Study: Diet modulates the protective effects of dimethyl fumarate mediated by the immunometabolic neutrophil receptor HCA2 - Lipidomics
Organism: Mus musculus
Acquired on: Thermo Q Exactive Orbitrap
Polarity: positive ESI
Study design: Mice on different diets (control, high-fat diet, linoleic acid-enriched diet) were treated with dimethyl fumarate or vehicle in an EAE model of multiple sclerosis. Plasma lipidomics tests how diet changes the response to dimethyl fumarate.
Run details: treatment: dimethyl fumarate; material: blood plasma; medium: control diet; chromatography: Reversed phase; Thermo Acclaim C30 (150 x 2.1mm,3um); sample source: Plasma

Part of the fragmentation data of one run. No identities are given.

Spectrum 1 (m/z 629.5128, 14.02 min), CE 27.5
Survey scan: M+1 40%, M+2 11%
- High (> 30 %): 91.9515 / 629.5136
- Mid (5–30 %): 104.8604 / 130.0944

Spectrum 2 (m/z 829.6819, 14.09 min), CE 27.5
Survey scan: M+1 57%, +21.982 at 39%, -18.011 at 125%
- High (> 30 %): 184.0739
- Mid (5–30 %): 91.9518
- Low (≤ 5 %): 86.0966

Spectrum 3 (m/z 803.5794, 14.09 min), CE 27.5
- High (> 30 %): 184.0740
- Mid (5–30 %): 185.0775
- Low (≤ 5 %): 86.0969 / 91.9519 / 120.9667 / 164.0092

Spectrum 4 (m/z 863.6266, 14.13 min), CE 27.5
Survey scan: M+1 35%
- High (> 30 %): 86.0966 / 91.9490 / 91.9551 / 146.9823 / 184.0740 / 612.5703 / 736.5641
- Mid (5–30 %): 113.1183 / 122.1096 / 142.9440 / 159.0065 / 698.7185

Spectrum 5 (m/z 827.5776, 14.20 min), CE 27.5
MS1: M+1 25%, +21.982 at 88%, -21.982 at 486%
- High (> 30 %): 164.0085 / 184.0740
- Mid (5–30 %): 61.0938 / 86.0968 / 91.9491 / 91.9553 / 120.9667 / 185.0778 / 186.0790 / 644.5941 / 686.5521 / 784.5331

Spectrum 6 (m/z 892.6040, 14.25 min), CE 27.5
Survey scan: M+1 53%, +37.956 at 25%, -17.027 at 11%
- High (> 30 %): 91.9488 / 146.9824 / 184.0738 / 641.5547
- Mid (5–30 %): 86.0966 / 116.8742 / 127.8601 / 196.8350 / 516.7527 / 619.5627 / 765.5457 / 824.5536 / 851.3477

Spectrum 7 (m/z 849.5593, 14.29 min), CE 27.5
- High (> 30 %): 184.0740
- Mid (5–30 %): 185.0775
- Low (≤ 5 %): 86.0967 / 849.5566

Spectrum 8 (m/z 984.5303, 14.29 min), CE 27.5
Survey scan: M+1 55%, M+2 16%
- High (> 30 %): 848.5568
- Mid (5–30 %): 91.9528 / 167.9802 / 805.5071 / 933.0482 / 972.3867
- Low (≤ 5 %): 101.1312

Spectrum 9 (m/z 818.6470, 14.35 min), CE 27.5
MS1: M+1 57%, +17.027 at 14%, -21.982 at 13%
- High (> 30 %): 184.0739 / 818.6508
- Mid (5–30 %): 90.9609 / 91.9496 / 91.9546
- Low (≤ 5 %): 255.8036 / 405.0039 / 451.4655 / 512.0939 / 524.1110 / 568.7043 / 673.6710

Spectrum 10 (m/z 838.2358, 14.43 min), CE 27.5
- High (> 30 %): 184.0746
- Mid (5–30 %): 68.0401 / 70.9414 / 80.0003 / 86.0967 / 91.9483 / 91.9535 / 103.1402 / 104.1297 / 146.9825 / 164.1749 / 180.8541 / 203.1954 / 240.8420 / 242.2137 / 301.0594 / 490.4843 / 711.5336

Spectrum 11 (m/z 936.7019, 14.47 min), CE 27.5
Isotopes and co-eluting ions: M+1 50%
- High (> 30 %): 91.9529 / 577.5210
- Mid (5–30 %): 136.1703 / 142.0264 / 142.0378 / 293.1992

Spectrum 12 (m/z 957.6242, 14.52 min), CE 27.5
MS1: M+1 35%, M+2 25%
- High (> 30 %): 638.5864 / 762.5740
- Mid (5–30 %): 86.0968 / 91.9521 / 104.1371 / 212.8171 / 235.0747

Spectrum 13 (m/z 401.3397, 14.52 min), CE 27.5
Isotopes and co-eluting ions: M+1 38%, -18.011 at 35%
- High (> 30 %): 401.3424
- Mid (5–30 %): 91.9502 / 121.0653
- Low (≤ 5 %): 68.8967 / 91.9556 / 149.0610 / 159.0806 / 161.0600 / 239.1014 / 242.9992

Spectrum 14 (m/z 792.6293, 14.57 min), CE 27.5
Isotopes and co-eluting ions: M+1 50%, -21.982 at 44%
- High (> 30 %): 184.0740 / 792.6353
- Mid (5–30 %): 91.9504 / 201.8740 / 411.3895

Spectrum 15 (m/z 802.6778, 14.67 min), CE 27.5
- High (> 30 %): 184.0739
- Mid (5–30 %): 185.0775
- Low (≤ 5 %): 86.0966 / 91.9528 / 186.0789

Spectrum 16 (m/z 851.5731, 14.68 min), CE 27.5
- High (> 30 %): 184.0739
- Mid (5–30 %): 185.0774 / 851.5732
- Low (≤ 5 %): 86.0966

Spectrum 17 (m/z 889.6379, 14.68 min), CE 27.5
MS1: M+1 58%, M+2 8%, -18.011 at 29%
- High (> 30 %): 638.5853 / 762.5743
- Mid (5–30 %): 86.0966 / 91.9489 / 91.9551 / 111.9206 / 146.9824 / 302.3165 / 346.3159 / 472.0612 / 821.6521

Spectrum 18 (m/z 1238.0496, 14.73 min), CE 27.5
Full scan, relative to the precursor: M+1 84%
- High (> 30 %): 617.5132 / 643.5293
- Low (≤ 5 %): 91.9482 / 91.9542

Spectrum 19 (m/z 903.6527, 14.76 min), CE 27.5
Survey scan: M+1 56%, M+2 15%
- High (> 30 %): 652.6025 / 776.5954
- Mid (5–30 %): 86.0967 / 146.9823 / 835.6703
- Low (≤ 5 %): 612.6090

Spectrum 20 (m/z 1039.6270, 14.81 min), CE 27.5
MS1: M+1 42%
- High (> 30 %): 652.6013 / 776.5966 / 835.6775
- Mid (5–30 %): 86.0966 / 91.9482 / 91.9542 / 98.9846 / 424.9087 / 486.8269 / 962.0375

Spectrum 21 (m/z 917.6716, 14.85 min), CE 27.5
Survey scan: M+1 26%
- High (> 30 %): 184.0739 / 652.6022 / 776.5928
- Mid (5–30 %): 86.0967 / 91.9520 / 95.0433 / 185.0773 / 361.3984 / 817.1262 / 835.6711
- Low (≤ 5 %): 146.9821 / 225.9697 / 431.7995 / 799.0394

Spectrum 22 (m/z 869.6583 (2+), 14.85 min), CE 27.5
- High (> 30 %): 184.0742
- Mid (5–30 %): 131.7558 / 143.5227 / 161.7667 / 185.0768 / 186.9427 / 218.5744 / 226.6969 / 916.9065

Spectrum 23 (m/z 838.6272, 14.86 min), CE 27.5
- High (> 30 %): 86.0967 / 146.9822 / 654.6087 / 655.6128 / 779.6052
- Mid (5–30 %): 87.1001 / 91.9493 / 148.9863 / 184.0735 / 653.6058 / 778.5937

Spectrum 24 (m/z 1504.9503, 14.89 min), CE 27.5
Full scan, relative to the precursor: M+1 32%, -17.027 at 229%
- High (> 30 %): 186.0766 / 204.0874 / 205.0922 / 264.2696 / 265.2744
- Mid (5–30 %): 106.2055 / 126.0554 / 138.0559 / 144.0665 / 160.2422 / 187.0793 / 206.0923 / 313.0022 / 326.6328 / 432.9539 / 681.8100 / 865.2317 / 1323.1105

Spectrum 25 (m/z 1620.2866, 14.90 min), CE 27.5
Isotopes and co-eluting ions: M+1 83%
- High (> 30 %): 184.0737 / 652.6044
- Mid (5–30 %): 170.8521 / 194.5038 / 223.0878 / 440.9156 / 630.4290 / 653.6056 / 776.5916 / 777.5933 / 835.6702 / 898.5950

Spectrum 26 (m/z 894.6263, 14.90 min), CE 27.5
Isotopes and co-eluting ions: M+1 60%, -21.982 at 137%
- High (> 30 %): 91.9523 / 184.0741 / 653.6033 / 777.5900
- Mid (5–30 %): 139.1468 / 143.9400

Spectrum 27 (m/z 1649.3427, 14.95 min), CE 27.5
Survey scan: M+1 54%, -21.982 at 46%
- High (> 30 %): 652.6024 / 653.6060 / 776.5956 / 777.5983
- Mid (5–30 %): 146.9823 / 835.6689 / 836.6714
- Low (≤ 5 %): 612.6083

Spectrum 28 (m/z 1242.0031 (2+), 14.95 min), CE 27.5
- High (> 30 %): 652.6023 / 653.6058 / 776.5950 / 777.5986 / 835.6689
- Mid (5–30 %): 836.6712

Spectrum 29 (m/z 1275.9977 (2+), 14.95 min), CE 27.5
- High (> 30 %): 652.6020 / 776.5954 / 777.5974 / 835.6692
- Mid (5–30 %): 653.6053 / 836.6724

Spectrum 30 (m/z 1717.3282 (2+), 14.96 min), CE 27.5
- High (> 30 %): 652.6024 / 776.5945 / 777.5986 / 835.6687 / 836.6708
- Mid (5–30 %): 653.6044
- Low (≤ 5 %): 1926.2374 / 2934.0168

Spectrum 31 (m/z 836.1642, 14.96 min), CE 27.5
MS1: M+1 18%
- High (> 30 %): 86.0966 / 652.6021 / 653.6065
- Mid (5–30 %): 91.9530 / 146.9822 / 776.5970 / 777.5986

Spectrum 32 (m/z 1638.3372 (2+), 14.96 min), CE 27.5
- High (> 30 %): 652.5990 / 653.6085 / 776.5919 / 777.5966 / 835.6637 / 836.6725
- Mid (5–30 %): 237.5139 / 250.5363 / 253.7184 / 313.6443 / 509.4249 / 654.6078 / 824.6575 / 837.6806 / 1005.9133

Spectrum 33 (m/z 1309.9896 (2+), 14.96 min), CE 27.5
- High (> 30 %): 652.6022 / 776.5959 / 835.6689
- Mid (5–30 %): 653.6041 / 777.6010 / 836.6704
- Low (≤ 5 %): 809.3527 / 944.2526 / 1249.0806 / 2618.7327

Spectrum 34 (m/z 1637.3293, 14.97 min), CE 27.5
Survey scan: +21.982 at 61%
- High (> 30 %): 184.0741 / 652.6033 / 776.5911
- Mid (5–30 %): 116.0268 / 146.9818 / 149.3840 / 200.9863 / 228.0523 / 465.2007 / 491.0298 / 653.6036 / 777.5991 / 835.6797
- Low (≤ 5 %): 145.7588

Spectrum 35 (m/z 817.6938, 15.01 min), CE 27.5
- High (> 30 %): 184.0740
- Mid (5–30 %): 185.0774
- Low (≤ 5 %): 86.0967 / 186.0784

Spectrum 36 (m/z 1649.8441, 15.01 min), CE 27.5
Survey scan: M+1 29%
- High (> 30 %): 652.6021 / 653.6058 / 776.5959 / 777.5986
- Mid (5–30 %): 146.9821 / 835.6688 / 836.6707
- Low (≤ 5 %): 198.0892

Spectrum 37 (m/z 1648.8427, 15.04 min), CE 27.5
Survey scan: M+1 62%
- High (> 30 %): 652.6021 / 776.5954
- Mid (5–30 %): 653.6053 / 777.5987 / 835.6675
- Low (≤ 5 %): 146.9822

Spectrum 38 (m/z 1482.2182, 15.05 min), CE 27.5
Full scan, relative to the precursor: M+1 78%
- High (> 30 %): 652.6015 / 776.5975
- Mid (5–30 %): 146.9826 / 162.8030 / 165.8723 / 278.9605 / 318.9750 / 473.5343 / 652.0970 / 699.7690 / 835.6663 / 929.1445 / 1082.8760 / 1098.1770

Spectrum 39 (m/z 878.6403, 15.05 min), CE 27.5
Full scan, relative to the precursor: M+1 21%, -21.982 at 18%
- High (> 30 %): 184.0739 / 627.5906 / 751.5833
- Mid (5–30 %): 86.0967 / 91.9489 / 91.9546 / 146.9824 / 185.0773 / 380.9673 / 626.5826 / 750.5735 / 810.6483
- Low (≤ 5 %): 315.8046 / 512.4082

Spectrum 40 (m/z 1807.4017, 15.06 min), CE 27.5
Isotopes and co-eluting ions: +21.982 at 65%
- High (> 30 %): 184.0740 / 750.5855
- Mid (5–30 %): 146.9825 / 494.6022 / 503.5145 / 579.2681 / 626.5931 / 649.0783 / 654.6158 / 674.4187 / 901.1226

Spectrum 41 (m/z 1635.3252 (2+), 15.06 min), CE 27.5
- High (> 30 %): 626.5817 / 652.6005 / 750.5872 / 776.6001 / 822.6240 / 835.6719 / 2143.7690 / 2177.3376
- Mid (5–30 %): 351.0447 / 421.8008 / 488.3648 / 2166.3926

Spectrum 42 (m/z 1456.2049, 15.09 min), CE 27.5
- High (> 30 %): 146.9821 / 626.5845 / 627.5914 / 652.6016 / 653.6078 / 750.5837 / 776.5995 / 777.5999
- Mid (5–30 %): 142.1296 / 155.8063 / 737.5466 / 751.5792 / 809.6463 / 810.6569 / 833.0805 / 835.6667 / 836.6625 / 895.1241

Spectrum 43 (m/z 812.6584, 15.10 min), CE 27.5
- High (> 30 %): 86.0967 / 146.9823 / 184.0739
- Mid (5–30 %): 607.5682 / 629.5408 / 753.5597
- Low (≤ 5 %): 57.0703 / 95.0859 / 469.2713 / 627.5850 / 628.5917

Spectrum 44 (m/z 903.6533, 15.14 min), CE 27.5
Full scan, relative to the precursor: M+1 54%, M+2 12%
- High (> 30 %): 652.6020 / 776.5958
- Mid (5–30 %): 86.0967 / 91.9482 / 91.9548 / 146.9821 / 184.0741 / 835.6675
- Low (≤ 5 %): 612.6033 / 652.7126

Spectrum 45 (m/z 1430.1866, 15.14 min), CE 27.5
- High (> 30 %): 626.5865 / 750.5809
- Mid (5–30 %): 134.1325 / 146.9817 / 809.6572 / 1233.2937
- Low (≤ 5 %): 140.8880 / 359.6953 / 554.7987

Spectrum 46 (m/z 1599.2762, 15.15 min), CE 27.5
- High (> 30 %): 184.0737 / 626.5866 / 627.5898 / 628.5937 / 750.5792 / 751.5788 / 752.5889 / 809.6514
- Mid (5–30 %): 146.9819 / 181.4835 / 232.7808 / 298.5875 / 307.8817 / 607.5669 / 629.5499 / 753.5689 / 810.6612 / 811.6679

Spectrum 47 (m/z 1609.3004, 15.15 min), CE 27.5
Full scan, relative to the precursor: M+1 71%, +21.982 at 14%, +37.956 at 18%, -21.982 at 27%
- High (> 30 %): 184.0741 / 626.5874 / 750.5821 / 809.6527
- Mid (5–30 %): 134.4346 / 146.9821 / 160.8842 / 167.0144 / 192.7591 / 319.3047 / 357.2292 / 378.7952 / 502.5939 / 574.6684 / 652.6046 / 751.5885 / 827.5811 / 1215.6438

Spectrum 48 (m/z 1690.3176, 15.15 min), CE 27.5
- High (> 30 %): 626.5923 / 652.6019 / 653.6141 / 750.5828 / 776.5972 / 809.6573 / 810.6525 / 835.6690 / 952.1497
- Mid (5–30 %): 147.5193 / 179.2231 / 181.2511 / 191.3405 / 226.7447 / 229.5456 / 241.7664 / 292.5511 / 864.4619

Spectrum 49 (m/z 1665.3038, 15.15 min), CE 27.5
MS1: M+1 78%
- High (> 30 %): 626.5878 / 627.5902 / 750.5765 / 751.5858 / 809.6509
- Mid (5–30 %): 116.3246 / 146.9816 / 159.8656 / 180.2492 / 185.7084 / 245.3295 / 343.2073 / 490.5875 / 654.6006 / 810.6589 / 1101.0170

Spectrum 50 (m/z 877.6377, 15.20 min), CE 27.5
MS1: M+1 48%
- High (> 30 %): 626.5866 / 750.5793
- Mid (5–30 %): 86.0966 / 91.9534 / 146.9821 / 184.0740 / 809.6553

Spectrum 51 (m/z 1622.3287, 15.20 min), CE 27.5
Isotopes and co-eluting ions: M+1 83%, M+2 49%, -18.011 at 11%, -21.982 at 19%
- High (> 30 %): 146.9825 / 626.5842 / 627.5929 / 652.6014 / 653.6036 / 750.5825 / 751.5797 / 776.5960 / 777.6011 / 809.6607
- Mid (5–30 %): 184.0738 / 443.2495 / 450.4563 / 628.6059 / 810.6631 / 836.6716 / 1591.6735 / 1596.5985

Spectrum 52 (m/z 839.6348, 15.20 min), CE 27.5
- High (> 30 %): 184.0739
- Mid (5–30 %): 86.0967 / 146.9823
- Low (≤ 5 %): 91.9519 / 634.5891 / 656.5627

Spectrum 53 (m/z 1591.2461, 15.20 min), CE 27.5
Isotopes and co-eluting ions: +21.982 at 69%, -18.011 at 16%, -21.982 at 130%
- High (> 30 %): 626.5851 / 750.5813
- Mid (5–30 %): 111.3222 / 141.0707 / 146.9816 / 175.3084 / 178.5844 / 184.0737 / 203.1206 / 286.5015 / 627.5969 / 653.6197 / 740.0884 / 755.8704 / 809.6555

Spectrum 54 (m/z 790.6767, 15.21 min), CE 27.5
- High (> 30 %): 184.0741
- Low (≤ 5 %): 86.0966 / 185.0775

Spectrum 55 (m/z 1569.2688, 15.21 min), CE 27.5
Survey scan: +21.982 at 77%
- High (> 30 %): 184.0740
- Mid (5–30 %): 185.0771 / 626.5862
- Low (≤ 5 %): 124.9999 / 173.4665 / 179.3139 / 183.8540

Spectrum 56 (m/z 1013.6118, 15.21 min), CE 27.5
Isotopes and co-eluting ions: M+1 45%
- High (> 30 %): 626.5852 / 750.5788 / 809.6490
- Mid (5–30 %): 86.0968 / 91.9488 / 91.9550 / 146.9825 / 156.9311 / 217.2667 / 241.7555 / 291.8554 / 600.3212 / 743.3589

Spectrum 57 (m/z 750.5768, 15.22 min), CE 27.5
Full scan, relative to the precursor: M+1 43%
- High (> 30 %): 91.9539 / 146.9827 / 184.0743 / 626.5890
- Mid (5–30 %): 67.0498 / 69.9247 / 76.0179 / 80.0390 / 83.9627 / 476.1658 / 750.5779

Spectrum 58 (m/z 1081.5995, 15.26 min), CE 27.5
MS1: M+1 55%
- High (> 30 %): 91.9520 / 626.5891 / 750.5784 / 809.6475
- Mid (5–30 %): 86.0967 / 211.1987 / 507.4952 / 583.3661

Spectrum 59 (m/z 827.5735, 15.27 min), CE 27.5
- High (> 30 %): 184.0739
- Mid (5–30 %): 86.0968 / 91.9520 / 167.9807 / 185.0776 / 827.5780
- Low (≤ 5 %): 149.8579 / 185.9906 / 201.9789 / 292.2148 / 301.8732 / 533.9912 / 687.7653 / 734.1210

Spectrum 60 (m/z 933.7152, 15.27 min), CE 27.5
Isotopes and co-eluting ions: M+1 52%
- High (> 30 %): 91.9496 / 91.9554 / 933.7181
- Mid (5–30 %): 75.9693 / 96.8988 / 146.9815 / 187.0539 / 206.9771 / 232.1679 / 262.8354 / 335.2218 / 461.2437 / 486.1540 / 520.1849 / 653.4744 / 808.6129

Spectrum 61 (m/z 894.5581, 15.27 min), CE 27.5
- High (> 30 %): 184.0740
- Mid (5–30 %): 86.0966 / 91.9520 / 185.0775 / 186.0780 / 626.5840 / 750.5762 / 826.5660
- Low (≤ 5 %): 146.9825 / 397.2529 / 513.8389 / 546.7188 / 609.8637

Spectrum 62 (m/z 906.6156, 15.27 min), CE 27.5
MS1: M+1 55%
- High (> 30 %): 86.0968 / 91.9509 / 146.9825 / 655.5614 / 779.5524
- Mid (5–30 %): 72.0173 / 75.9429 / 202.0608 / 225.0380 / 633.5789 / 732.0621 / 742.4128 / 779.4191

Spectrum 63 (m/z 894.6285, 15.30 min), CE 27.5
- High (> 30 %): 184.0739
- Mid (5–30 %): 86.0967 / 91.9526 / 185.0779 / 626.5880 / 750.5743 / 826.5750
- Low (≤ 5 %): 144.8896 / 146.9824 / 186.0795 / 395.8453 / 718.3081

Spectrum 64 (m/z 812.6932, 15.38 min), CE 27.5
- High (> 30 %): 146.9821 / 184.0739
- Mid (5–30 %): 86.0966 / 91.9489 / 91.9544 / 264.2694 / 265.2726 / 607.5645 / 629.5486
- Low (≤ 5 %): 71.0732 / 152.0909 / 274.0204

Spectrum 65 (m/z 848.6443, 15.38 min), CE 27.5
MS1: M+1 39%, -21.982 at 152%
- High (> 30 %): 184.0738
- Mid (5–30 %): 81.8691 / 86.0242 / 91.9488 / 144.9511 / 153.8243 / 197.8801 / 200.8161 / 218.1212 / 241.9935 / 274.1741 / 329.3409 / 555.1231 / 569.6190 / 710.3934 / 719.8586 / 848.6489

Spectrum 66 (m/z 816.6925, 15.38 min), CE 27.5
- High (> 30 %): 184.0740
- Low (≤ 5 %): 86.0966

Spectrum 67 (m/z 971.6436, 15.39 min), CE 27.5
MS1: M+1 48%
- High (> 30 %): 86.0965 / 91.9513 / 652.5955 / 776.5890
- Mid (5–30 %): 146.9823 / 159.0490 / 256.2949 / 377.3372 / 454.9587 / 548.6771 / 679.8857

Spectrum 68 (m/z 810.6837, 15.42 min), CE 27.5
- High (> 30 %): 184.0739 / 264.2696 / 627.5901
- Mid (5–30 %): 86.0967 / 91.9520 / 146.9822 / 626.5853 / 751.5842
- Low (≤ 5 %): 282.2823

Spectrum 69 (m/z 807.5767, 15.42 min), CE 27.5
- High (> 30 %): 184.0744
- Mid (5–30 %): 69.0004 / 73.8992 / 86.0971 / 91.9478 / 91.9539 / 108.9510 / 185.0777 / 256.2906 / 295.0922 / 383.3029 / 716.0594

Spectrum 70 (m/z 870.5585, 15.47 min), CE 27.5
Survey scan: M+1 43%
- High (> 30 %): 184.0739 / 802.5734
- Mid (5–30 %): 78.9575 / 91.9492 / 91.9544 / 167.9803 / 185.0775 / 186.0777 / 291.2668 / 404.3112 / 595.7968 / 614.4896

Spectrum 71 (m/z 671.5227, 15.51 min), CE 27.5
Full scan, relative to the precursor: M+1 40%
- High (> 30 %): 671.5236
- Mid (5–30 %): 91.9494 / 275.1245 / 567.4455 / 585.4490 / 615.4595

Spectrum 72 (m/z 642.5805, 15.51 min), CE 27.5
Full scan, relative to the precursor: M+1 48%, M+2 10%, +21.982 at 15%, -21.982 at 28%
- High (> 30 %): 642.5822
- Mid (5–30 %): 91.9541 / 109.9482 / 253.2043 / 316.0682 / 348.0854 / 508.0454 / 517.9651 / 538.4706 / 578.5859 / 608.8080 / 624.9726

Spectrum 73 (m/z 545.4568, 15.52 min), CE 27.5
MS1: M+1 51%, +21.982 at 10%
- High (> 30 %): 545.4583
- Mid (5–30 %): 88.0333 / 91.9497 / 103.0286 / 128.9731 / 179.0937 / 340.9259 / 365.1205
- Low (≤ 5 %): 54.0590

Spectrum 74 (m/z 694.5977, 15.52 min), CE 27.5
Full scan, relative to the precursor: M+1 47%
- High (> 30 %): 91.9503 / 146.0517 / 204.1570 / 241.0589 / 305.1530
